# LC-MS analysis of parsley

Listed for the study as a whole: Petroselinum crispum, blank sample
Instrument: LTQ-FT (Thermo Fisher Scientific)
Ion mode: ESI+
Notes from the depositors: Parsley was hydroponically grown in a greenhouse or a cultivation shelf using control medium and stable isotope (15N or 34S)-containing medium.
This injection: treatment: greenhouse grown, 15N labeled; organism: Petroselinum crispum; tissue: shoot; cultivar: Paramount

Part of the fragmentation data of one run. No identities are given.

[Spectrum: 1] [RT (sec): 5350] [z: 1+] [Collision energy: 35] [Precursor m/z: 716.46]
| m/z | Intensität |
| :--- | :--- |
| 243.12 | 0.25 |
| 313.26 | 0.40 |
| 474.59 | 0.22 |
| 491.46 | 0.38 |
| 501.49 | 0.39 |
| 511.12 | 0.50 |
| 519.48 | 1.00 |
| 680.50 | 0.46 |
| 698.54 | 0.64 |
| 699.63 | 0.36 |
END

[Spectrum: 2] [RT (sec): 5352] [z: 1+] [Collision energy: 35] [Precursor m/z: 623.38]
| m/z | Intensität |
| :--- | :--- |
| 309.20 | 0.13 |
| 435.34 | 0.12 |
| 477.38 | 0.16 |
| 493.24 | 0.11 |
| 495.89 | 0.20 |
| 537.38 | 0.19 |
| 563.42 | 0.34 |
| 575.36 | 0.12 |
| 587.32 | 0.14 |
| 605.27 | 1.00 |
END

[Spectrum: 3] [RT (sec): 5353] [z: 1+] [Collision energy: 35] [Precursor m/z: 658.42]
| m/z | Intensität |
| :--- | :--- |
| 308.30 | 0.10 |
| 444.45 | 0.11 |
| 461.50 | 0.37 |
| 462.38 | 1.00 |
| 479.37 | 0.07 |
| 480.30 | 0.13 |
| 517.32 | 0.07 |
| 606.42 | 0.46 |
| 624.30 | 0.08 |
| 641.39 | 0.19 |
END

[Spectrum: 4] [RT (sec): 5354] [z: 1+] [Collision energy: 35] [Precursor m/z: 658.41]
| m/z | Intensität |
| :--- | :--- |
| 308.33 | 0.06 |
| 444.24 | 0.16 |
| 461.35 | 0.36 |
| 462.42 | 1.00 |
| 480.34 | 0.14 |
| 605.63 | 0.12 |
| 606.34 | 0.26 |
| 624.18 | 0.08 |
| 627.40 | 0.06 |
| 641.27 | 0.15 |
END

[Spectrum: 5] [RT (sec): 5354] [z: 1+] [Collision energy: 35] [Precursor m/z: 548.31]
| m/z | Intensität |
| :--- | :--- |
| 399.20 | 0.03 |
| 405.28 | 0.05 |
| 406.46 | 0.03 |
| 441.03 | 1.00 |
| 485.40 | 0.05 |
| 486.38 | 0.04 |
| 503.40 | 0.03 |
| 504.32 | 0.02 |
| 529.33 | 0.12 |
| 530.52 | 0.16 |
END

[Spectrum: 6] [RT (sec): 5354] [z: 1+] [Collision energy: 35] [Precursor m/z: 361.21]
| m/z | Intensität |
| :--- | :--- |
| 203.20 | 0.19 |
| 251.03 | 0.22 |
| 273.17 | 0.26 |
| 276.85 | 0.44 |
| 303.41 | 0.19 |
| 319.14 | 0.26 |
| 328.99 | 0.21 |
| 333.37 | 0.32 |
| 342.32 | 0.57 |
| 343.07 | 1.00 |
END

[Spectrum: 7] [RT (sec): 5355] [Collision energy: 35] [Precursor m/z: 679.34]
| m/z | Intensität |
| :--- | :--- |
| 318.96 | 0.42 |
| 379.27 | 0.37 |
| 381.33 | 0.69 |
| 475.55 | 0.32 |
| 489.22 | 0.34 |
| 507.26 | 1.00 |
| 619.67 | 0.58 |
| 621.38 | 0.48 |
| 660.53 | 0.83 |
| 661.37 | 0.79 |
END

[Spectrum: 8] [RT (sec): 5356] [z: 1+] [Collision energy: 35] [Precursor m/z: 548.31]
| m/z | Intensität |
| :--- | :--- |
| 178.97 | 0.02 |
| 351.18 | 0.02 |
| 405.31 | 0.04 |
| 406.37 | 0.02 |
| 441.01 | 1.00 |
| 485.32 | 0.06 |
| 486.42 | 0.04 |
| 503.33 | 0.03 |
| 529.29 | 0.14 |
| 530.57 | 0.16 |
END

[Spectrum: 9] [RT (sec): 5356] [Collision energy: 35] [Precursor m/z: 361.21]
| m/z | Intensität |
| :--- | :--- |
| 163.13 | 0.08 |
| 276.67 | 0.13 |
| 279.05 | 0.29 |
| 316.37 | 0.08 |
| 319.16 | 0.10 |
| 324.90 | 0.11 |
| 332.99 | 0.32 |
| 343.05 | 1.00 |
| 349.13 | 0.08 |
| 352.50 | 0.09 |
END

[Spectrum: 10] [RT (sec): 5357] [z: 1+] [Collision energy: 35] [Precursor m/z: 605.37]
| m/z | Intensität |
| :--- | :--- |
| 299.16 | 0.33 |
| 305.22 | 0.19 |
| 323.33 | 0.28 |
| 341.25 | 0.43 |
| 359.28 | 0.27 |
| 415.15 | 0.20 |
| 433.32 | 0.23 |
| 461.34 | 0.19 |
| 569.37 | 0.48 |
| 587.23 | 1.00 |
END

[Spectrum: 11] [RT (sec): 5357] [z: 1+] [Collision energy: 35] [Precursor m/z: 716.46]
| m/z | Intensität |
| :--- | :--- |
| 292.26 | 0.34 |
| 353.59 | 0.37 |
| 470.35 | 0.46 |
| 491.35 | 0.69 |
| 529.52 | 0.48 |
| 585.56 | 0.42 |
| 655.97 | 1.00 |
| 680.46 | 0.70 |
| 698.24 | 0.80 |
| 699.12 | 0.67 |
END

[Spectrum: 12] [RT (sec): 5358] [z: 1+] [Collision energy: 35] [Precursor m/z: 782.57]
| m/z | Intensität |
| :--- | :--- |
| 386.53 | 0.23 |
| 502.22 | 0.44 |
| 618.22 | 0.29 |
| 652.16 | 0.35 |
| 663.54 | 0.30 |
| 723.24 | 0.37 |
| 746.50 | 0.24 |
| 763.64 | 0.31 |
| 764.36 | 1.00 |
| 765.44 | 0.30 |
END

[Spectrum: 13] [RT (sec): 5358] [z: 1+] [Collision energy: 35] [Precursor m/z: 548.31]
| m/z | Intensität |
| :--- | :--- |
| 191.12 | 0.02 |
| 381.26 | 0.02 |
| 405.22 | 0.05 |
| 424.88 | 0.02 |
| 441.03 | 1.00 |
| 485.29 | 0.07 |
| 486.36 | 0.04 |
| 503.26 | 0.03 |
| 529.27 | 0.14 |
| 530.46 | 0.17 |
END

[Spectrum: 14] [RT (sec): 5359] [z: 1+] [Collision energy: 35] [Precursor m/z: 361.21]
| m/z | Intensität |
| :--- | :--- |
| 276.91 | 0.42 |
| 279.06 | 0.41 |
| 297.48 | 0.22 |
| 319.73 | 0.21 |
| 325.22 | 0.24 |
| 331.05 | 0.20 |
| 333.38 | 0.56 |
| 342.49 | 0.81 |
| 343.14 | 1.00 |
| 343.84 | 0.25 |
END

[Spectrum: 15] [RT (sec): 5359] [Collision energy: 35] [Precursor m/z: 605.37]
| m/z | Intensität |
| :--- | :--- |
| 229.18 | 0.33 |
| 299.20 | 0.20 |
| 323.15 | 0.25 |
| 341.27 | 0.29 |
| 359.37 | 0.17 |
| 387.13 | 0.19 |
| 415.48 | 0.18 |
| 531.44 | 0.16 |
| 569.40 | 0.56 |
| 587.32 | 1.00 |
END

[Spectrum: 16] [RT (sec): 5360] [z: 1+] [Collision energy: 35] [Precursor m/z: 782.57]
| m/z | Intensität |
| :--- | :--- |
| 387.68 | 0.16 |
| 440.23 | 0.26 |
| 492.30 | 0.24 |
| 502.31 | 0.27 |
| 518.40 | 0.16 |
| 520.50 | 0.26 |
| 696.20 | 0.44 |
| 736.43 | 0.24 |
| 763.68 | 0.28 |
| 764.48 | 1.00 |
END

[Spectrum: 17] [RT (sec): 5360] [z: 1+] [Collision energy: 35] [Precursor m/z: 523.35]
| m/z | Intensität |
| :--- | :--- |
| 185.05 | 0.23 |
| 186.11 | 0.07 |
| 285.30 | 0.01 |
| 338.38 | 0.02 |
| 506.36 | 1.00 |
| 507.21 | 0.01 |
END

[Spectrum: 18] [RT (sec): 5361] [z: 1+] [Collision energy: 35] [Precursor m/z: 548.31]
| m/z | Intensität |
| :--- | :--- |
| 301.09 | 0.06 |
| 322.43 | 0.03 |
| 440.96 | 0.37 |
| 442.03 | 1.00 |
| 487.23 | 0.03 |
| 489.48 | 0.02 |
| 505.41 | 0.04 |
| 514.09 | 0.03 |
| 530.46 | 0.08 |
| 531.42 | 0.20 |
END

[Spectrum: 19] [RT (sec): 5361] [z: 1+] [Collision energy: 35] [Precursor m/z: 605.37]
| m/z | Intensität |
| :--- | :--- |
| 229.19 | 0.10 |
| 341.38 | 0.22 |
| 355.12 | 0.16 |
| 359.20 | 0.15 |
| 415.30 | 0.20 |
| 433.16 | 0.21 |
| 531.30 | 0.19 |
| 545.48 | 0.12 |
| 569.45 | 0.31 |
| 587.36 | 1.00 |
END

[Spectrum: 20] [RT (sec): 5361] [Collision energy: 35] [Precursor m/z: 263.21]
| m/z | Intensität |
| :--- | :--- |
| 104.92 | 0.50 |
| 122.99 | 1.00 |
| 207.14 | 0.01 |
| 245.08 | 0.03 |
END

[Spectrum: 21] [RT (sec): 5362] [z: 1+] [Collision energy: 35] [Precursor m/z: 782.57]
| m/z | Intensität |
| :--- | :--- |
| 313.13 | 0.15 |
| 438.24 | 0.11 |
| 463.37 | 0.09 |
| 502.53 | 0.18 |
| 518.89 | 0.10 |
| 568.26 | 0.20 |
| 707.02 | 0.10 |
| 738.48 | 0.09 |
| 741.32 | 0.18 |
| 764.37 | 1.00 |
END

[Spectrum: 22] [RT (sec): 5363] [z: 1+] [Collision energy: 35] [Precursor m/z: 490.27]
| m/z | Intensität |
| :--- | :--- |
| 165.08 | 0.13 |
| 237.15 | 0.15 |
| 252.79 | 0.14 |
| 380.92 | 0.19 |
| 382.84 | 1.00 |
| 383.50 | 0.08 |
| 454.48 | 0.26 |
| 468.47 | 0.10 |
| 472.20 | 0.24 |
| 472.88 | 0.28 |
END

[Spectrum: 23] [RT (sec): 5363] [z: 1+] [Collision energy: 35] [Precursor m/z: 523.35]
| m/z | Intensität |
| :--- | :--- |
| 185.07 | 0.28 |
| 186.10 | 0.08 |
| 338.31 | 0.04 |
| 464.25 | 0.02 |
| 477.99 | 0.01 |
| 505.80 | 0.09 |
| 506.40 | 1.00 |
| 507.15 | 0.02 |
END

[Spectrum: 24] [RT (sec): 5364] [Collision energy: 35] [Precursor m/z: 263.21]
| m/z | Intensität |
| :--- | :--- |
| 104.99 | 0.49 |
| 123.06 | 1.00 |
| 245.12 | 0.02 |
END

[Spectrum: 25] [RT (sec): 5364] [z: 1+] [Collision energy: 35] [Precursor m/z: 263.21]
| m/z | Intensität |
| :--- | :--- |
| 104.93 | 0.51 |
| 122.96 | 1.00 |
| 245.19 | 0.02 |
END

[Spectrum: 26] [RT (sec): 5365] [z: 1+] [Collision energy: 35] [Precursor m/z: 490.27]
| m/z | Intensität |
| :--- | :--- |
| 208.70 | 0.11 |
| 237.22 | 0.10 |
| 252.91 | 0.15 |
| 281.06 | 0.14 |
| 340.96 | 0.13 |
| 382.85 | 1.00 |
| 412.60 | 0.12 |
| 454.75 | 0.31 |
| 472.29 | 0.38 |
| 473.09 | 0.12 |
END

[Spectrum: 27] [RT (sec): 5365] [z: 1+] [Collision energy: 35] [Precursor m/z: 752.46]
| m/z | Intensität |
| :--- | :--- |
| 278.99 | 0.47 |
| 372.22 | 0.47 |
| 464.49 | 0.49 |
| 473.12 | 0.49 |
| 590.00 | 1.00 |
| 596.43 | 0.50 |
| 609.40 | 0.45 |
| 678.49 | 0.59 |
| 692.71 | 0.44 |
| 734.70 | 0.64 |
END

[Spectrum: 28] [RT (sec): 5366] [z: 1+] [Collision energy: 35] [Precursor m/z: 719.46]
| m/z | Intensität |
| :--- | :--- |
| 355.16 | 0.41 |
| 491.33 | 0.44 |
| 511.49 | 0.42 |
| 521.30 | 0.60 |
| 561.59 | 0.36 |
| 589.36 | 0.38 |
| 647.42 | 0.48 |
| 672.84 | 0.37 |
| 701.10 | 1.00 |
| 702.04 | 0.37 |
END

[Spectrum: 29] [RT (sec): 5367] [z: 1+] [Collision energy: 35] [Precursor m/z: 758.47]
| m/z | Intensität |
| :--- | :--- |
| 307.34 | 0.17 |
| 461.40 | 1.00 |
| 465.17 | 0.23 |
| 466.31 | 0.27 |
| 479.21 | 0.19 |
| 511.42 | 0.20 |
| 529.39 | 0.24 |
| 533.44 | 0.28 |
| 534.44 | 0.18 |
| 605.43 | 0.23 |
END

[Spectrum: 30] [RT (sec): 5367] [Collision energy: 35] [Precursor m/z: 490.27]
| m/z | Intensität |
| :--- | :--- |
| 237.14 | 0.19 |
| 296.56 | 0.22 |
| 382.56 | 0.77 |
| 383.17 | 0.27 |
| 401.29 | 0.22 |
| 432.36 | 0.20 |
| 454.89 | 0.52 |
| 470.13 | 0.22 |
| 472.63 | 1.00 |
| 473.60 | 0.27 |
END

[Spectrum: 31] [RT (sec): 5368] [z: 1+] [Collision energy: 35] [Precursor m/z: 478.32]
| m/z | Intensität |
| :--- | :--- |
| 255.18 | 0.37 |
| 271.12 | 0.20 |
| 340.31 | 0.17 |
| 415.02 | 0.21 |
| 419.40 | 0.24 |
| 432.98 | 0.22 |
| 442.55 | 0.15 |
| 451.35 | 0.17 |
| 460.41 | 1.00 |
| 461.36 | 0.20 |
END

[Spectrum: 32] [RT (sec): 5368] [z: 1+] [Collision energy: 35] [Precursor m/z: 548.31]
| m/z | Intensität |
| :--- | :--- |
| 301.27 | 0.04 |
| 400.29 | 0.04 |
| 406.10 | 0.04 |
| 441.27 | 0.61 |
| 442.20 | 1.00 |
| 487.32 | 0.04 |
| 489.51 | 0.04 |
| 530.45 | 0.17 |
| 531.33 | 0.19 |
| 532.05 | 0.06 |
END

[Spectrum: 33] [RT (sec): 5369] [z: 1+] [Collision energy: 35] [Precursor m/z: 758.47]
| m/z | Intensität |
| :--- | :--- |
| 307.49 | 0.15 |
| 443.27 | 0.16 |
| 461.28 | 1.00 |
| 465.25 | 0.19 |
| 466.28 | 0.18 |
| 479.40 | 0.15 |
| 511.37 | 0.17 |
| 534.40 | 0.33 |
| 547.09 | 0.17 |
| 605.37 | 0.11 |
END

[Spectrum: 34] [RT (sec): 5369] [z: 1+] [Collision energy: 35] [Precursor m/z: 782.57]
| m/z | Intensität |
| :--- | :--- |
| 387.29 | 1.00 |
| 444.88 | 0.56 |
| 465.21 | 0.74 |
| 502.35 | 0.60 |
| 521.46 | 0.78 |
| 539.25 | 0.65 |
| 569.42 | 0.58 |
| 593.34 | 0.42 |
| 718.13 | 0.53 |
| 765.50 | 0.57 |
END

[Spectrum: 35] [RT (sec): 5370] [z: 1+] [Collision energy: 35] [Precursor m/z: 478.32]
| m/z | Intensität |
| :--- | :--- |
| 235.09 | 0.13 |
| 259.06 | 0.13 |
| 315.38 | 0.14 |
| 376.10 | 0.15 |
| 418.24 | 0.17 |
| 421.27 | 0.18 |
| 442.50 | 0.34 |
| 457.08 | 0.14 |
| 460.15 | 1.00 |
| 460.93 | 0.78 |
END

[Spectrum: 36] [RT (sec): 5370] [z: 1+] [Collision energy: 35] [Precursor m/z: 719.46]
| m/z | Intensität |
| :--- | :--- |
| 303.38 | 0.31 |
| 337.24 | 0.35 |
| 385.42 | 0.32 |
| 387.61 | 0.30 |
| 427.16 | 0.26 |
| 528.66 | 0.37 |
| 659.15 | 0.23 |
| 661.67 | 0.24 |
| 701.39 | 1.00 |
| 702.38 | 0.37 |
END

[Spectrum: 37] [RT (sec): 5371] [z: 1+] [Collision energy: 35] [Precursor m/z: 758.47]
| m/z | Intensität |
| :--- | :--- |
| 369.22 | 0.10 |
| 443.37 | 0.19 |
| 461.41 | 1.00 |
| 465.31 | 0.22 |
| 466.40 | 0.21 |
| 529.37 | 0.28 |
| 533.32 | 0.15 |
| 534.24 | 0.22 |
| 543.50 | 0.09 |
| 547.28 | 0.17 |
END

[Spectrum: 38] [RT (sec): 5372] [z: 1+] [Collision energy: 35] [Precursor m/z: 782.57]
| m/z | Intensität |
| :--- | :--- |
| 495.45 | 0.25 |
| 502.21 | 0.32 |
| 519.01 | 0.17 |
| 529.18 | 0.16 |
| 551.31 | 0.27 |
| 595.41 | 0.33 |
| 620.98 | 0.28 |
| 677.95 | 0.23 |
| 709.38 | 0.23 |
| 765.49 | 1.00 |
END

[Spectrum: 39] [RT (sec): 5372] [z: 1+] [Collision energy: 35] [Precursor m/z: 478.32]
| m/z | Intensität |
| :--- | :--- |
| 163.14 | 0.21 |
| 294.40 | 0.30 |
| 340.27 | 0.47 |
| 344.41 | 0.25 |
| 374.49 | 0.29 |
| 418.11 | 0.26 |
| 420.22 | 0.52 |
| 436.91 | 0.26 |
| 460.38 | 1.00 |
| 461.35 | 0.28 |
END

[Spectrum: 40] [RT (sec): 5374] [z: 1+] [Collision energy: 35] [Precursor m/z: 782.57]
| m/z | Intensität |
| :--- | :--- |
| 336.96 | 0.22 |
| 389.33 | 0.53 |
| 461.51 | 0.33 |
| 479.51 | 0.31 |
| 525.28 | 0.22 |
| 567.51 | 0.24 |
| 643.49 | 0.27 |
| 709.18 | 0.21 |
| 722.69 | 0.33 |
| 765.39 | 1.00 |
END

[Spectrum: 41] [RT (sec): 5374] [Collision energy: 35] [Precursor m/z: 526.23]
| m/z | Intensität |
| :--- | :--- |
| 185.24 | 0.20 |
| 186.03 | 0.17 |
| 186.89 | 0.13 |
| 367.15 | 0.07 |
| 394.10 | 0.07 |
| 396.26 | 0.06 |
| 466.34 | 0.07 |
| 507.45 | 1.00 |
| 508.36 | 0.20 |
| 509.13 | 0.34 |
END

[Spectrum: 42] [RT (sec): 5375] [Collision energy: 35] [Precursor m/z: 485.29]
| m/z | Intensität |
| :--- | :--- |
| 181.07 | 0.83 |
| 209.29 | 0.45 |
| 293.13 | 0.48 |
| 295.18 | 0.52 |
| 411.14 | 0.65 |
| 435.38 | 0.52 |
| 449.22 | 0.68 |
| 466.97 | 1.00 |
| 467.57 | 0.93 |
| 468.29 | 0.67 |
END

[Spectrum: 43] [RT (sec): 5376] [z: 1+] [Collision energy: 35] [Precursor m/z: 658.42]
| m/z | Intensität |
| :--- | :--- |
| 229.17 | 0.15 |
| 307.46 | 0.07 |
| 443.32 | 0.18 |
| 461.34 | 1.00 |
| 498.62 | 0.07 |
| 587.37 | 0.06 |
| 605.42 | 0.44 |
| 623.38 | 0.12 |
| 640.43 | 0.16 |
| 641.20 | 0.15 |
END

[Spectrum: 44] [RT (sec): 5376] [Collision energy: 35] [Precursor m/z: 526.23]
| m/z | Intensität |
| :--- | :--- |
| 185.05 | 0.17 |
| 186.09 | 0.15 |
| 187.06 | 0.07 |
| 201.19 | 0.09 |
| 293.17 | 0.10 |
| 343.34 | 0.10 |
| 491.58 | 0.10 |
| 507.41 | 1.00 |
| 508.56 | 0.80 |
| 509.48 | 0.23 |
END

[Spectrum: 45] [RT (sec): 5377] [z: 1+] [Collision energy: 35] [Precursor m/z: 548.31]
| m/z | Intensität |
| :--- | :--- |
| 225.08 | 0.14 |
| 301.00 | 0.16 |
| 378.33 | 0.13 |
| 406.18 | 0.14 |
| 441.15 | 0.51 |
| 442.20 | 0.25 |
| 443.03 | 1.00 |
| 481.15 | 0.14 |
| 490.18 | 0.14 |
| 532.53 | 0.71 |
END

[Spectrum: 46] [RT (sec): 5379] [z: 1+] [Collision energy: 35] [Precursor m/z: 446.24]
| m/z | Intensität |
| :--- | :--- |
| 234.23 | 0.14 |
| 281.24 | 0.17 |
| 339.06 | 0.38 |
| 364.61 | 0.12 |
| 388.64 | 0.19 |
| 410.17 | 0.12 |
| 427.44 | 0.19 |
| 428.51 | 1.00 |
| 429.27 | 0.25 |
| 430.39 | 0.20 |
END

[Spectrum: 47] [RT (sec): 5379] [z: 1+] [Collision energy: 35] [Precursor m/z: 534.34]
| m/z | Intensität |
| :--- | :--- |
| 184.43 | 0.55 |
| 283.31 | 0.55 |
| 305.14 | 0.43 |
| 312.12 | 0.79 |
| 398.14 | 0.42 |
| 473.00 | 0.51 |
| 474.56 | 1.00 |
| 516.51 | 0.86 |
| 517.36 | 0.85 |
| 534.17 | 0.98 |
END

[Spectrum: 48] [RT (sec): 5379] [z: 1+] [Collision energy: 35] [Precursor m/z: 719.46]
| m/z | Intensität |
| :--- | :--- |
| 339.23 | 0.37 |
| 379.28 | 0.39 |
| 585.82 | 0.31 |
| 589.48 | 0.70 |
| 631.30 | 0.46 |
| 656.23 | 0.38 |
| 658.54 | 0.42 |
| 689.33 | 0.36 |
| 700.90 | 0.71 |
| 701.52 | 1.00 |
END

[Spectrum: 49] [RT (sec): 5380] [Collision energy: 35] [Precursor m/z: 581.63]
| m/z | Intensität |
| :--- | :--- |
| 265.18 | 0.21 |
| 383.11 | 0.22 |
| 411.33 | 0.47 |
| 421.28 | 0.22 |
| 479.10 | 0.20 |
| 489.54 | 0.21 |
| 507.29 | 0.24 |
| 545.09 | 0.29 |
| 563.27 | 1.00 |
| 564.28 | 0.30 |
END

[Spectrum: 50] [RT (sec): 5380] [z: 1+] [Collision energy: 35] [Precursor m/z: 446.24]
| m/z | Intensität |
| :--- | :--- |
| 260.98 | 0.09 |
| 298.41 | 0.09 |
| 309.30 | 0.11 |
| 314.98 | 0.09 |
| 332.02 | 0.09 |
| 365.18 | 0.12 |
| 402.54 | 0.09 |
| 428.17 | 1.00 |
| 429.37 | 0.51 |
| 430.20 | 0.58 |
END

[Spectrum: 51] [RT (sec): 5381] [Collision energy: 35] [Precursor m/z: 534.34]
| m/z | Intensität |
| :--- | :--- |
| 282.41 | 0.31 |
| 309.03 | 0.51 |
| 315.06 | 0.43 |
| 385.17 | 0.31 |
| 409.11 | 0.35 |
| 426.82 | 0.59 |
| 460.21 | 0.44 |
| 477.54 | 0.40 |
| 515.91 | 1.00 |
| 517.11 | 0.65 |
END

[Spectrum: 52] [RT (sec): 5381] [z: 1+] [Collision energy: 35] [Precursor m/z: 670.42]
| m/z | Intensität |
| :--- | :--- |
| 307.18 | 0.25 |
| 473.35 | 1.00 |
| 487.17 | 0.14 |
| 491.03 | 0.53 |
| 571.50 | 0.21 |
| 591.64 | 0.16 |
| 617.38 | 0.15 |
| 635.12 | 0.82 |
| 652.37 | 0.63 |
| 653.23 | 0.16 |
END

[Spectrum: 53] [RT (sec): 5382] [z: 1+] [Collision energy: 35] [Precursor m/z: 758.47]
| m/z | Intensität |
| :--- | :--- |
| 461.39 | 0.44 |
| 462.35 | 1.00 |
| 466.50 | 0.25 |
| 512.44 | 0.27 |
| 530.41 | 0.45 |
| 548.41 | 0.33 |
| 606.50 | 0.26 |
| 701.90 | 0.24 |
| 723.21 | 0.33 |
| 741.63 | 0.31 |
END

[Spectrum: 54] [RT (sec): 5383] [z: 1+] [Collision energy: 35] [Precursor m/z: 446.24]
| m/z | Intensität |
| :--- | :--- |
| 135.98 | 0.14 |
| 223.87 | 0.12 |
| 240.38 | 0.17 |
| 253.29 | 0.25 |
| 314.01 | 0.18 |
| 383.41 | 0.19 |
| 401.32 | 0.11 |
| 428.22 | 1.00 |
| 429.14 | 0.44 |
| 430.04 | 0.36 |
END

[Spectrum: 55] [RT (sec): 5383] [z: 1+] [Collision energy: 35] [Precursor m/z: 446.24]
| m/z | Intensität |
| :--- | :--- |
| 299.26 | 0.23 |
| 311.21 | 0.37 |
| 339.13 | 0.29 |
| 340.14 | 0.36 |
| 359.23 | 0.45 |
| 384.67 | 0.40 |
| 403.12 | 0.25 |
| 429.20 | 0.95 |
| 429.95 | 0.36 |
| 431.09 | 1.00 |
END

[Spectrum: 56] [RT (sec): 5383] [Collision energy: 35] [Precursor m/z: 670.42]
| m/z | Intensität |
| :--- | :--- |
| 298.34 | 0.14 |
| 381.38 | 0.10 |
| 452.39 | 0.13 |
| 473.35 | 1.00 |
| 491.23 | 0.14 |
| 596.45 | 0.12 |
| 624.27 | 0.09 |
| 634.71 | 0.22 |
| 637.16 | 0.08 |
| 652.75 | 0.43 |
END

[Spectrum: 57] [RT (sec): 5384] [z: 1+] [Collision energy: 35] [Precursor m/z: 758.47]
| m/z | Intensität |
| :--- | :--- |
| 307.90 | 0.15 |
| 370.16 | 0.17 |
| 461.30 | 0.56 |
| 462.45 | 1.00 |
| 466.26 | 0.13 |
| 480.08 | 0.16 |
| 529.63 | 0.20 |
| 530.47 | 0.29 |
| 723.41 | 0.17 |
| 741.22 | 0.45 |
END

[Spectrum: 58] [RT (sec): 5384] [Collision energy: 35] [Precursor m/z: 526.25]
| m/z | Intensität |
| :--- | :--- |
| 184.95 | 0.13 |
| 186.02 | 0.25 |
| 327.06 | 0.11 |
| 374.18 | 0.14 |
| 435.33 | 0.10 |
| 468.29 | 0.09 |
| 481.09 | 0.09 |
| 507.37 | 0.69 |
| 508.36 | 1.00 |
| 509.26 | 0.78 |
END

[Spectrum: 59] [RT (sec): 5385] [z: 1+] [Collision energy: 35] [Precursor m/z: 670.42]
| m/z | Intensität |
| :--- | :--- |
| 325.16 | 0.14 |
| 388.21 | 0.24 |
| 473.15 | 1.00 |
| 491.00 | 0.28 |
| 506.41 | 0.14 |
| 595.17 | 0.31 |
| 617.41 | 0.43 |
| 618.93 | 0.28 |
| 652.01 | 0.36 |
| 653.23 | 0.36 |
END

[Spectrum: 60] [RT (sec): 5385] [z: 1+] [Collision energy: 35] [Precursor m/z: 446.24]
| m/z | Intensität |
| :--- | :--- |
| 220.47 | 0.11 |
| 340.30 | 0.13 |
| 346.94 | 0.11 |
| 387.29 | 0.12 |
| 389.24 | 0.19 |
| 401.16 | 0.15 |
| 413.30 | 0.17 |
| 429.56 | 1.00 |
| 430.56 | 0.19 |
| 438.31 | 0.15 |
END

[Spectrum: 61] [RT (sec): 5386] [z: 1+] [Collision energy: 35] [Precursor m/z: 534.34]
| m/z | Intensität |
| :--- | :--- |
| 265.04 | 0.37 |
| 280.90 | 0.38 |
| 296.50 | 0.55 |
| 303.98 | 0.37 |
| 368.54 | 0.34 |
| 409.43 | 0.27 |
| 450.47 | 0.27 |
| 474.23 | 0.35 |
| 516.49 | 1.00 |
| 517.51 | 0.48 |
END

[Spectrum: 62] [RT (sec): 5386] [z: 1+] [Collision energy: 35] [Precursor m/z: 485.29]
| m/z | Intensität |
| :--- | :--- |
| 253.13 | 0.45 |
| 272.98 | 0.30 |
| 307.28 | 0.42 |
| 350.14 | 0.35 |
| 359.42 | 0.39 |
| 393.20 | 0.68 |
| 424.99 | 0.46 |
| 439.31 | 0.35 |
| 467.55 | 1.00 |
| 468.24 | 0.45 |
END

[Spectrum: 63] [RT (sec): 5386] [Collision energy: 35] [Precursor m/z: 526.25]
| m/z | Intensität |
| :--- | :--- |
| 185.07 | 0.23 |
| 187.14 | 0.12 |
| 303.03 | 0.10 |
| 312.82 | 0.17 |
| 389.45 | 0.16 |
| 449.29 | 0.19 |
| 477.40 | 0.15 |
| 507.43 | 1.00 |
| 508.42 | 1.00 |
| 509.25 | 0.27 |
END

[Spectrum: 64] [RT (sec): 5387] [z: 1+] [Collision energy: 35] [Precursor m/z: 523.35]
| m/z | Intensität |
| :--- | :--- |
| 184.18 | 0.01 |
| 184.99 | 0.33 |
| 504.51 | 0.05 |
| 505.40 | 1.00 |
END

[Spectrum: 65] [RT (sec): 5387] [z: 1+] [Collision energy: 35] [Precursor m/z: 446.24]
| m/z | Intensität |
| :--- | :--- |
| 135.18 | 0.17 |
| 335.90 | 0.10 |
| 340.08 | 0.25 |
| 349.50 | 0.16 |
| 359.19 | 0.11 |
| 373.25 | 0.10 |
| 387.35 | 0.10 |
| 389.47 | 0.16 |
| 411.64 | 0.15 |
| 429.23 | 1.00 |
END

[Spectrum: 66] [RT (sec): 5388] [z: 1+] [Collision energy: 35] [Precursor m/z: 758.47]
| m/z | Intensität |
| :--- | :--- |
| 387.21 | 0.12 |
| 461.79 | 0.27 |
| 462.50 | 1.00 |
| 512.11 | 0.21 |
| 539.79 | 0.12 |
| 548.61 | 0.13 |
| 562.20 | 0.22 |
| 623.49 | 0.18 |
| 692.40 | 0.19 |
| 741.71 | 0.56 |
END

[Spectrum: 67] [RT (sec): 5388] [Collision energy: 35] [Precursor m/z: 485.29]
| m/z | Intensität |
| :--- | :--- |
| 255.18 | 0.84 |
| 280.88 | 0.43 |
| 311.23 | 0.65 |
| 353.37 | 1.00 |
| 357.33 | 0.54 |
| 369.25 | 0.60 |
| 407.38 | 0.84 |
| 426.93 | 0.76 |
| 449.19 | 0.49 |
| 466.92 | 0.68 |
END

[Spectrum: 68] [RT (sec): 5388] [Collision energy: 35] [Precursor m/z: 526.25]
| m/z | Intensität |
| :--- | :--- |
| 185.09 | 0.24 |
| 407.58 | 0.07 |
| 417.36 | 0.09 |
| 449.46 | 0.08 |
| 463.62 | 0.08 |
| 498.18 | 0.11 |
| 507.44 | 1.00 |
| 508.49 | 0.59 |
| 509.30 | 0.18 |
| 510.34 | 0.08 |
END

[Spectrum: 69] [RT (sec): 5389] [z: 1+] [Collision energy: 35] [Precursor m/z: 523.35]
| m/z | Intensität |
| :--- | :--- |
| 183.91 | 0.01 |
| 185.08 | 0.32 |
| 337.38 | 0.01 |
| 505.37 | 1.00 |
END

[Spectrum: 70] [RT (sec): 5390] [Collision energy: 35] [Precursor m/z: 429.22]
| m/z | Intensität |
| :--- | :--- |
| 165.27 | 0.22 |
| 173.09 | 0.23 |
| 325.10 | 0.21 |
| 340.75 | 0.28 |
| 369.43 | 0.26 |
| 375.11 | 0.42 |
| 383.14 | 1.00 |
| 393.31 | 0.48 |
| 410.48 | 0.36 |
| 411.27 | 0.84 |
END

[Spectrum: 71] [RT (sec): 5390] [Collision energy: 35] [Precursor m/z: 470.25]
| m/z | Intensität |
| :--- | :--- |
| 186.82 | 0.27 |
| 234.12 | 0.22 |
| 236.18 | 0.25 |
| 266.93 | 0.32 |
| 270.78 | 0.33 |
| 395.60 | 0.39 |
| 424.13 | 0.31 |
| 426.48 | 0.34 |
| 452.54 | 1.00 |
| 453.29 | 0.30 |
END

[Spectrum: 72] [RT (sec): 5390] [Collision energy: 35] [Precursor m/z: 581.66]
| m/z | Intensität |
| :--- | :--- |
| 191.21 | 0.21 |
| 381.25 | 0.31 |
| 399.14 | 0.22 |
| 416.97 | 0.58 |
| 489.37 | 0.24 |
| 507.42 | 0.41 |
| 521.43 | 0.50 |
| 545.17 | 0.38 |
| 563.36 | 1.00 |
| 564.33 | 0.31 |
END

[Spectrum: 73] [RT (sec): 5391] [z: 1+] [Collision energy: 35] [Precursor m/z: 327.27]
| m/z | Intensität |
| :--- | :--- |
| 133.11 | 0.05 |
| 250.75 | 0.17 |
| 252.96 | 0.18 |
| 255.07 | 0.11 |
| 283.22 | 0.05 |
| 297.21 | 0.18 |
| 301.14 | 0.07 |
| 310.58 | 0.20 |
| 311.26 | 1.00 |
| 314.01 | 0.06 |
END

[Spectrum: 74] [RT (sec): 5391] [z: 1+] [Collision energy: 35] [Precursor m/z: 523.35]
| m/z | Intensität |
| :--- | :--- |
| 185.07 | 0.28 |
| 505.38 | 1.00 |
END

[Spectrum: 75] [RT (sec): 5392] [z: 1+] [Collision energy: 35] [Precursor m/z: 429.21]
| m/z | Intensität |
| :--- | :--- |
| 164.93 | 0.19 |
| 205.02 | 0.14 |
| 300.96 | 0.16 |
| 312.30 | 0.10 |
| 337.81 | 0.13 |
| 341.04 | 0.30 |
| 383.25 | 0.28 |
| 392.68 | 0.10 |
| 393.54 | 0.23 |
| 411.16 | 1.00 |
END

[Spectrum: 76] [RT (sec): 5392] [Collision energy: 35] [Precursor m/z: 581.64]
| m/z | Intensität |
| :--- | :--- |
| 287.15 | 0.19 |
| 303.26 | 0.15 |
| 367.33 | 0.27 |
| 416.99 | 0.96 |
| 489.39 | 0.27 |
| 511.03 | 0.16 |
| 521.27 | 0.24 |
| 523.44 | 0.20 |
| 563.21 | 1.00 |
| 563.84 | 0.18 |
END

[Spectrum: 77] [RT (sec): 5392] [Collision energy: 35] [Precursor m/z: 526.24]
| m/z | Intensität |
| :--- | :--- |
| 185.13 | 0.36 |
| 187.17 | 0.16 |
| 199.43 | 0.08 |
| 223.11 | 0.10 |
| 323.29 | 0.09 |
| 449.38 | 0.15 |
| 496.24 | 0.08 |
| 507.36 | 1.00 |
| 508.24 | 0.78 |
| 509.24 | 0.26 |
END

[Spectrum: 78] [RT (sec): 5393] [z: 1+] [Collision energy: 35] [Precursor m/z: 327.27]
| m/z | Intensität |
| :--- | :--- |
| 171.07 | 0.04 |
| 215.32 | 0.06 |
| 250.93 | 0.15 |
| 253.02 | 0.20 |
| 255.17 | 0.08 |
| 268.79 | 0.06 |
| 283.22 | 0.04 |
| 297.26 | 0.12 |
| 311.14 | 1.00 |
| 311.96 | 0.05 |
END

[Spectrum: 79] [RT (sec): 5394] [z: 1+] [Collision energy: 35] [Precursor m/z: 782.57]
| m/z | Intensität |
| :--- | :--- |
| 380.40 | 0.30 |
| 502.43 | 1.00 |
| 520.28 | 0.47 |
| 602.33 | 0.33 |
| 620.28 | 0.51 |
| 635.30 | 0.42 |
| 746.11 | 0.71 |
| 747.48 | 0.27 |
| 764.49 | 0.69 |
| 765.79 | 0.31 |
END

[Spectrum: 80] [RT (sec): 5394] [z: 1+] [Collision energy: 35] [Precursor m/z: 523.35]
| m/z | Intensität |
| :--- | :--- |
| 184.99 | 0.27 |
| 186.11 | 0.09 |
| 505.54 | 0.13 |
| 506.44 | 1.00 |
END

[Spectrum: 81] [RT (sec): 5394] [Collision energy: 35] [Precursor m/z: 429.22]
| m/z | Intensität |
| :--- | :--- |
| 165.02 | 0.21 |
| 199.31 | 0.15 |
| 287.29 | 0.19 |
| 296.85 | 0.30 |
| 313.17 | 0.26 |
| 340.98 | 0.70 |
| 383.39 | 0.44 |
| 393.50 | 0.19 |
| 397.47 | 0.16 |
| 411.09 | 1.00 |
END

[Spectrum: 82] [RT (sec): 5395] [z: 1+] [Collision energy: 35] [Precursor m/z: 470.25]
| m/z | Intensität |
| :--- | :--- |
| 222.63 | 0.18 |
| 340.18 | 0.15 |
| 360.52 | 0.25 |
| 385.53 | 0.20 |
| 410.11 | 0.25 |
| 421.20 | 0.35 |
| 425.07 | 0.21 |
| 451.34 | 0.23 |
| 452.24 | 1.00 |
| 453.17 | 0.23 |
END

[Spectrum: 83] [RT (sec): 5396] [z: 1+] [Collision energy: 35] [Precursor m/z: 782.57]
| m/z | Intensität |
| :--- | :--- |
| 295.29 | 0.24 |
| 502.39 | 0.31 |
| 599.35 | 0.24 |
| 608.45 | 0.24 |
| 640.15 | 0.16 |
| 746.53 | 0.20 |
| 764.35 | 1.00 |
| 765.02 | 0.46 |
| 765.67 | 0.13 |
| 780.11 | 0.18 |
END

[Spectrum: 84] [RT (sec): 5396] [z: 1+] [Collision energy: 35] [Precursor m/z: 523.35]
| m/z | Intensität |
| :--- | :--- |
| 185.10 | 0.27 |
| 186.09 | 0.06 |
| 505.78 | 0.09 |
| 506.40 | 1.00 |
END

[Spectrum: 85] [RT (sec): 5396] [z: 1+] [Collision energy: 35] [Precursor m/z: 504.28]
| m/z | Intensität |
| :--- | :--- |
| 151.97 | 0.04 |
| 207.01 | 0.06 |
| 250.97 | 0.08 |
| 358.82 | 0.04 |
| 397.01 | 1.00 |
| 406.40 | 0.04 |
| 455.02 | 0.04 |
| 468.88 | 0.15 |
| 486.45 | 0.64 |
| 487.30 | 0.09 |
END

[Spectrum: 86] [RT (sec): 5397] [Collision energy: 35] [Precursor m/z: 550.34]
| m/z | Intensität |
| :--- | :--- |
| 206.85 | 0.17 |
| 279.06 | 0.20 |
| 301.30 | 0.17 |
| 386.38 | 0.26 |
| 388.79 | 0.27 |
| 407.13 | 0.25 |
| 419.93 | 0.16 |
| 504.33 | 0.24 |
| 531.50 | 1.00 |
| 532.48 | 0.91 |
END

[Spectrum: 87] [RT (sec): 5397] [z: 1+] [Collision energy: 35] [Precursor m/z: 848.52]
| m/z | Intensität |
| :--- | :--- |
| 308.35 | 0.04 |
| 318.08 | 0.04 |
| 373.33 | 0.09 |
| 417.08 | 0.06 |
| 588.31 | 0.04 |
| 727.18 | 0.12 |
| 787.18 | 0.04 |
| 788.50 | 0.05 |
| 830.49 | 0.14 |
| 831.31 | 1.00 |
END

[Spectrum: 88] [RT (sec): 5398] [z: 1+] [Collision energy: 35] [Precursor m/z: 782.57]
| m/z | Intensität |
| :--- | :--- |
| 475.74 | 0.23 |
| 502.37 | 0.65 |
| 504.09 | 0.21 |
| 510.31 | 0.17 |
| 520.33 | 0.43 |
| 587.55 | 0.19 |
| 659.30 | 0.14 |
| 723.62 | 0.19 |
| 724.29 | 0.21 |
| 764.38 | 1.00 |
END

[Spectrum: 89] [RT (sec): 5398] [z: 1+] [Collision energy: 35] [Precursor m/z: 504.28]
| m/z | Intensität |
| :--- | :--- |
| 207.02 | 0.09 |
| 278.95 | 0.07 |
| 307.05 | 0.06 |
| 354.81 | 0.06 |
| 397.13 | 1.00 |
| 415.95 | 0.06 |
| 459.27 | 0.06 |
| 468.77 | 0.11 |
| 486.19 | 0.25 |
| 486.84 | 0.56 |
END

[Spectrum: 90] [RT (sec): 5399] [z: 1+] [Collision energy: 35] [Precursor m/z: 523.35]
| m/z | Intensität |
| :--- | :--- |
| 185.02 | 0.23 |
| 186.08 | 0.05 |
| 464.49 | 0.02 |
| 505.33 | 0.06 |
| 506.41 | 1.00 |
| 507.19 | 0.01 |
END

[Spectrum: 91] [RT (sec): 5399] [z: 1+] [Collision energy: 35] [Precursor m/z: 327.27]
| m/z | Intensität |
| :--- | :--- |
| 137.00 | 0.06 |
| 215.18 | 0.08 |
| 251.16 | 0.19 |
| 252.82 | 0.21 |
| 255.23 | 0.08 |
| 283.22 | 0.09 |
| 297.19 | 0.14 |
| 301.25 | 0.06 |
| 311.21 | 1.00 |
| 312.38 | 0.05 |
END

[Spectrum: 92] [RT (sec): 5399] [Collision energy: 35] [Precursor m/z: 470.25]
| m/z | Intensität |
| :--- | :--- |
| 192.22 | 0.26 |
| 336.24 | 0.30 |
| 340.17 | 0.26 |
| 364.17 | 0.26 |
| 426.35 | 0.32 |
| 434.42 | 0.17 |
| 440.16 | 0.20 |
| 451.25 | 0.42 |
| 452.48 | 1.00 |
| 453.45 | 0.20 |
END

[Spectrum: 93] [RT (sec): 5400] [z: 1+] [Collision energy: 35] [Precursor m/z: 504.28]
| m/z | Intensität |
| :--- | :--- |
| 212.73 | 0.05 |
| 250.19 | 0.05 |
| 251.09 | 0.07 |
| 338.86 | 0.04 |
| 397.10 | 1.00 |
| 437.07 | 0.04 |
| 468.87 | 0.31 |
| 485.35 | 0.04 |
| 486.46 | 0.33 |
| 487.16 | 0.20 |
END

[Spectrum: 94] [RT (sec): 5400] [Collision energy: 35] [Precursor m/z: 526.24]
| m/z | Intensität |
| :--- | :--- |
| 255.00 | 0.11 |
| 294.09 | 0.11 |
| 353.39 | 0.20 |
| 380.20 | 0.11 |
| 426.58 | 0.12 |
| 477.17 | 0.15 |
| 491.22 | 0.16 |
| 507.43 | 1.00 |
| 508.39 | 0.83 |
| 509.13 | 0.24 |
END

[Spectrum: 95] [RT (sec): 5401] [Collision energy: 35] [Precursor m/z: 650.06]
| m/z | Intensität |
| :--- | :--- |
| 372.45 | 0.22 |
| 517.28 | 0.31 |
| 519.43 | 0.46 |
| 520.34 | 0.22 |
| 543.76 | 0.27 |
| 589.32 | 0.33 |
| 592.31 | 0.23 |
| 593.44 | 0.21 |
| 631.29 | 1.00 |
| 632.29 | 0.40 |
END

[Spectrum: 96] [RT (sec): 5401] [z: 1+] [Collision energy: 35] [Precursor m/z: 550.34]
| m/z | Intensität |
| :--- | :--- |
| 255.23 | 0.23 |
| 310.08 | 0.24 |
| 324.28 | 0.34 |
| 387.99 | 0.30 |
| 490.35 | 0.32 |
| 504.92 | 0.36 |
| 515.40 | 0.24 |
| 532.26 | 1.00 |
| 533.25 | 0.32 |
| 534.54 | 0.22 |
END

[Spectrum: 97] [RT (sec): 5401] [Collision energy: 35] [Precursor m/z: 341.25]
| m/z | Intensität |
| :--- | :--- |
| 121.10 | 0.03 |
| 163.04 | 0.03 |
| 177.11 | 0.06 |
| 245.11 | 0.03 |
| 247.28 | 0.03 |
| 259.07 | 0.05 |
| 283.20 | 0.03 |
| 305.28 | 0.05 |
| 313.22 | 0.03 |
| 323.20 | 1.00 |
END

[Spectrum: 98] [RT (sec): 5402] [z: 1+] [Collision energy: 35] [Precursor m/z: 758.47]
| m/z | Intensität |
| :--- | :--- |
| 455.27 | 0.09 |
| 461.41 | 1.00 |
| 479.41 | 0.07 |
| 511.38 | 0.16 |
| 529.41 | 0.30 |
| 547.32 | 0.12 |
| 561.44 | 0.08 |
| 569.39 | 0.06 |
| 605.51 | 0.23 |
| 740.48 | 0.18 |
END

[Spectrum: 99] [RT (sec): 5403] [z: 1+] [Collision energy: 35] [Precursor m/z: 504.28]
| m/z | Intensität |
| :--- | :--- |
| 297.34 | 0.10 |
| 397.16 | 0.22 |
| 398.06 | 0.70 |
| 431.33 | 0.13 |
| 443.37 | 0.15 |
| 445.28 | 0.33 |
| 447.31 | 0.26 |
| 469.69 | 0.19 |
| 487.37 | 1.00 |
| 489.06 | 0.17 |
END

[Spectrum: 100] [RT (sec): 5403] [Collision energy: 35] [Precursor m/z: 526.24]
| m/z | Intensität |
| :--- | :--- |
| 235.05 | 0.32 |
| 353.27 | 0.19 |
| 397.62 | 0.16 |
| 466.45 | 0.39 |
| 480.42 | 0.29 |
| 482.48 | 0.24 |
| 495.43 | 0.25 |
| 507.35 | 0.92 |
| 508.37 | 1.00 |
| 526.43 | 0.18 |
END
